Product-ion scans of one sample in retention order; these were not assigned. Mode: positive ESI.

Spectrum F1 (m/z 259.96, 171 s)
[97.96=65% / 106.96=37% / 115.94=37% / 133.98=95% / 134.48=39% / 143.98=39% / 172.97=39% / 198.92=46% / 200.93=100% / 202.92=47% / 212.92=50% / 218.94=41% / 234.94=70% / 252.95=44%]

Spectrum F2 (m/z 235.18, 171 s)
[86.10=100% / 116.94=53% / 133.10=46% / 134.10=54% / 138.93=43% / 146.92=41% / 152.95=51% / 183.44=43% / 183.96=52% / 193.46=41% / 198.93=69% / 201.92=46% / 216.93=59% / 228.93=43%]

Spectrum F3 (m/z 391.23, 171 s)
[130.09=69% / 147.11=40% / 149.03=49% / 185.17=100% / 270.15=37% / 283.08=35% / 294.90=53% / 312.91=69% / 325.86=35% / 328.91=41% / 338.89=49% / 354.18=41% / 368.87=36% / 388.23=57%]

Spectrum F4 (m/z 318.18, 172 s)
[109.10=32% / 180.95=44% / 185.91=41% / 196.04=33% / 198.97=34% / 224.93=55% / 233.45=41% / 253.44=40% / 257.17=100% / 258.16=49% / 275.88=35% / 278.91=54% / 279.24=39% / 290.93=37%]

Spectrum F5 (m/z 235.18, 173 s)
[86.10=80% / 105.07=45% / 107.08=30% / 118.06=37% / 134.10=100% / 135.10=33% / 144.08=41% / 165.90=31% / 173.11=27% / 192.97=20% / 198.92=42% / 200.92=59% / 223.93=21% / 234.94=31%]

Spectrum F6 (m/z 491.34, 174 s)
[185.17=14% / 257.16=100% / 258.17=41% / 262.12=13% / 369.87=14% / 371.90=14% / 373.71=17% / 382.82=15% / 386.85=16% / 387.85=14% / 395.85=14% / 450.84=14% / 453.13=14% / 471.23=15%]

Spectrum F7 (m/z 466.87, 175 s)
[235.18=73% / 236.20=28% / 312.88=21% / 331.59=21% / 334.86=37% / 338.91=35% / 345.89=22% / 346.38=20% / 351.89=20% / 368.88=40% / 370.89=100% / 390.82=21% / 415.30=21% / 428.85=26%]

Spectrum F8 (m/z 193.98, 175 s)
[79.51=49% / 96.94=49% / 108.08=52% / 116.94=100% / 133.98=67% / 134.94=45% / 134.98=43% / 135.00=40% / 140.95=70% / 144.93=58% / 150.48=57% / 152.95=40% / 153.01=43% / 171.92=53%]

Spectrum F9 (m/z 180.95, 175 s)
[100.94=44% / 101.95=47% / 116.93=86% / 120.95=81% / 122.95=100% / 134.94=45% / 140.96=44% / 143.96=40% / 152.95=53% / 158.97=61% / 160.97=40% / 161.06=42% / 170.96=50% / 176.98=80%]

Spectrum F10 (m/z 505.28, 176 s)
[132.11=55% / 298.40=56% / 332.87=57% / 364.85=55% / 370.88=100% / 386.86=55% / 388.90=73% / 395.23=57% / 401.77=64% / 421.83=56% / 436.50=73% / 441.02=57% / 477.02=58% / 491.25=59%]

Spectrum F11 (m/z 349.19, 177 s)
[222.43=5% / 230.93=8% / 234.89=6% / 243.87=6% / 248.95=5% / 250.87=5% / 254.92=6% / 254.98=5% / 260.91=6% / 261.92=6% / 270.93=5% / 288.89=5% / 290.90=12% / 349.19=100%]

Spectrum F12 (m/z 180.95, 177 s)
[100.93=33% / 101.95=34% / 102.95=35% / 113.46=34% / 116.93=100% / 122.95=34% / 134.94=55% / 140.96=31% / 144.97=46% / 159.98=32% / 163.98=37% / 176.98=42% / 177.98=33% / 178.00=37%]

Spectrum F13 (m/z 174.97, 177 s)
[116.93=35% / 120.95=31% / 122.95=32% / 124.98=57% / 138.95=77% / 140.96=25% / 140.99=33% / 142.93=28% / 142.99=30% / 146.46=26% / 152.96=25% / 156.96=100% / 163.96=32% / 174.97=63%]

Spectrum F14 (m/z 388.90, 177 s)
[134.94=74% / 149.02=93% / 168.09=57% / 197.94=86% / 215.96=61% / 276.89=83% / 281.90=56% / 291.89=59% / 292.40=56% / 300.41=67% / 312.91=100% / 337.89=68% / 357.84=56% / 359.86=56%]

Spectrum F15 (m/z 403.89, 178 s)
[110.07=38% / 129.10=87% / 209.14=50% / 212.14=38% / 237.14=85% / 238.14=100% / 240.14=60% / 323.89=26% / 342.90=25% / 345.18=34% / 349.33=26% / 350.22=75% / 353.55=27% / 380.19=33%]

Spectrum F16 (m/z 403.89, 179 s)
[110.07=33% / 129.10=100% / 171.12=37% / 209.15=32% / 237.13=73% / 296.42=35% / 329.40=36% / 330.90=31% / 349.88=34% / 350.22=38% / 362.88=42% / 364.94=31% / 371.63=32% / 377.37=30%]

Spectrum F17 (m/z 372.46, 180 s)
[110.07=100% / 129.11=77% / 131.05=72% / 131.09=77% / 166.05=82% / 195.12=70% / 201.13=72% / 242.63=75% / 262.91=76% / 299.08=90% / 300.91=71% / 303.87=80% / 336.88=82% / 367.18=87%]

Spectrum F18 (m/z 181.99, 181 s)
[97.96=48% / 116.93=68% / 122.95=56% / 133.98=59% / 134.94=100% / 140.96=96% / 145.95=46% / 150.96=60% / 158.97=60% / 162.97=50% / 165.42=47% / 176.91=48% / 176.99=84% / 177.98=50%]

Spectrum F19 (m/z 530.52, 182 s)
[198.97=43% / 285.13=42% / 294.89=45% / 361.92=48% / 365.95=53% / 387.48=47% / 416.85=45% / 420.83=51% / 425.81=49% / 452.87=42% / 455.51=53% / 498.48=100% / 506.36=51% / 519.51=44%]

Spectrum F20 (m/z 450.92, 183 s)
[171.11=73% / 288.43=73% / 289.17=76% / 302.92=73% / 311.28=77% / 324.85=74% / 327.14=82% / 356.87=75% / 356.90=74% / 382.20=98% / 388.89=97% / 396.18=74% / 429.22=100% / 443.75=74%]

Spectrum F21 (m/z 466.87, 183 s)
[211.88=35% / 257.90=40% / 274.90=89% / 284.38=34% / 297.93=35% / 334.86=36% / 336.90=38% / 352.88=63% / 353.47=43% / 370.88=100% / 372.88=40% / 388.35=39% / 407.81=41% / 446.86=35%]

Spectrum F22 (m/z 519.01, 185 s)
[330.47=51% / 352.84=53% / 367.32=58% / 372.91=57% / 380.23=58% / 381.82=90% / 390.18=56% / 395.48=82% / 417.37=56% / 419.80=69% / 432.33=51% / 441.74=61% / 442.49=100% / 451.50=75%]

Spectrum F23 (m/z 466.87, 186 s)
[103.06=44% / 201.13=46% / 330.37=43% / 330.61=48% / 332.87=42% / 334.92=46% / 341.89=40% / 343.34=44% / 355.90=41% / 360.87=46% / 370.89=100% / 372.86=41% / 410.84=50% / 417.85=42%]

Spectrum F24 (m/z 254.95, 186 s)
[97.99=64% / 134.94=42% / 174.98=41% / 186.90=45% / 186.93=41% / 198.93=56% / 200.93=48% / 202.46=40% / 212.98=40% / 216.93=100% / 230.93=54% / 231.94=65% / 236.95=84% / 254.96=60%]

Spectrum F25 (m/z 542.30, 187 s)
[386.49=23% / 424.83=28% / 428.85=26% / 446.34=23% / 451.49=42% / 464.88=36% / 479.24=23% / 480.48=100% / 480.99=32% / 498.50=86% / 499.00=30% / 501.00=24% / 507.50=63% / 510.02=37%]

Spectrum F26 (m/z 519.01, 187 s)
[386.48=100% / 395.49=92% / 395.91=58% / 420.34=70% / 432.49=61% / 442.48=96% / 451.50=97% / 473.16=60% / 480.51=71% / 487.83=58% / 489.49=64% / 498.50=89% / 509.14=56% / 519.30=58%]

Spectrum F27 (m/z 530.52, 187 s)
[119.07=41% / 136.08=42% / 232.13=48% / 245.18=45% / 306.98=45% / 383.79=46% / 461.22=42% / 464.01=44% / 467.73=45% / 468.25=41% / 488.32=54% / 498.49=100% / 506.82=52% / 507.49=80%]

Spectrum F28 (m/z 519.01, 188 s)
[133.10=43% / 311.34=46% / 368.47=100% / 386.48=59% / 395.48=77% / 397.83=45% / 424.47=47% / 442.49=85% / 442.99=46% / 490.00=43% / 498.47=44% / 498.50=44% / 499.01=51% / 502.73=46%]

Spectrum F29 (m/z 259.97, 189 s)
[88.95=33% / 97.96=30% / 101.95=42% / 124.97=31% / 133.98=73% / 142.99=30% / 173.93=29% / 192.11=30% / 199.92=30% / 200.00=35% / 200.92=68% / 218.94=99% / 236.95=100% / 254.96=41%]

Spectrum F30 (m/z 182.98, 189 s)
[97.96=37% / 101.95=58% / 115.97=41% / 120.95=42% / 122.95=64% / 133.98=62% / 134.98=46% / 140.96=47% / 142.99=100% / 143.99=45% / 150.95=37% / 152.95=47% / 158.97=43% / 163.96=37%]

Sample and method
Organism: Homo sapiens
Mass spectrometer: maXis
Preparation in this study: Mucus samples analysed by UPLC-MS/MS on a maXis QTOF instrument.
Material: sinus mucus
Data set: CF sinusitis samples
Keywords: cystic fibrosis, sinusitis, sputum
Repository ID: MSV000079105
